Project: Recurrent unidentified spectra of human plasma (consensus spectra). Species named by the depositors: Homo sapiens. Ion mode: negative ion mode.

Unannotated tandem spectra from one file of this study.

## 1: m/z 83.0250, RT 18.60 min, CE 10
M/Z	relative abundance
68.0013	1
83.0248	100

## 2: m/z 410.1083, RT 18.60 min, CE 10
M/Z	relative abundance
178.2315	1
410.1076	100

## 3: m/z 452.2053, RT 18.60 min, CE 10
M/Z	relative abundance
180.9725	2
248.9597	5
304.9133	2
316.9475	8
393.1313	2
420.1766	1
452.2045	100

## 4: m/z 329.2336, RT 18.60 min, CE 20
M/Z	relative abundance
102.9328	2
137.0240	7
169.0138	7
192.9825	2
198.9350	1
269.1079	2
270.1119	2
284.9833	2
285.1351	1
329.2329	100

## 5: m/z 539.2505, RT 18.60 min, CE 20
M/Z	relative abundance
102.9563	1
112.9852	3
174.9555	3
278.9140	3
334.8776	1
363.7903	2
382.7863	3
403.9124	4
408.8721	4
539.2491	100

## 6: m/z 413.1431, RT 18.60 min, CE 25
M/Z	relative abundance
113.0237	3
137.0239	3
208.9529	3
218.9816	3
345.1549	100
346.1584	15
367.1378	3
368.9375	16
369.9409	3
384.9323	4

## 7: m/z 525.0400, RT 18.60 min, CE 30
M/Z	relative abundance
113.0238	4
137.0242	100
138.0273	5
174.9554	3
297.0376	28
298.0408	3
327.9672	47
334.9844	3
412.9276	5
413.9306	3

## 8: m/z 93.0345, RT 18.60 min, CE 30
M/Z	relative abundance
65.0394	6
93.0343	100

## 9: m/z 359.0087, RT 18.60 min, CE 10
M/Z	relative abundance
219.9464	4
220.9476	1
220.9762	2
289.9669	1
291.8831	2
313.0025	51
314.0059	6
331.0128	1
359.0078	100

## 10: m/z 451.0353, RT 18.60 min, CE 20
M/Z	relative abundance
137.0241	2
313.0028	100
314.0061	13
334.9847	2
335.9880	1
451.0343	37

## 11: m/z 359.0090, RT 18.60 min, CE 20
M/Z	relative abundance
137.0241	2
219.9467	2
220.9766	7
221.9799	1
269.0130	3
313.0028	100
314.0062	12
331.0134	1
359.0068	3

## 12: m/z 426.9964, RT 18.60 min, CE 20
M/Z	relative abundance
137.0239	4
220.9764	19
266.9820	14
291.8833	4
313.0027	27
333.0088	4
334.9846	100
335.9879	14
359.0081	23
380.9906	4
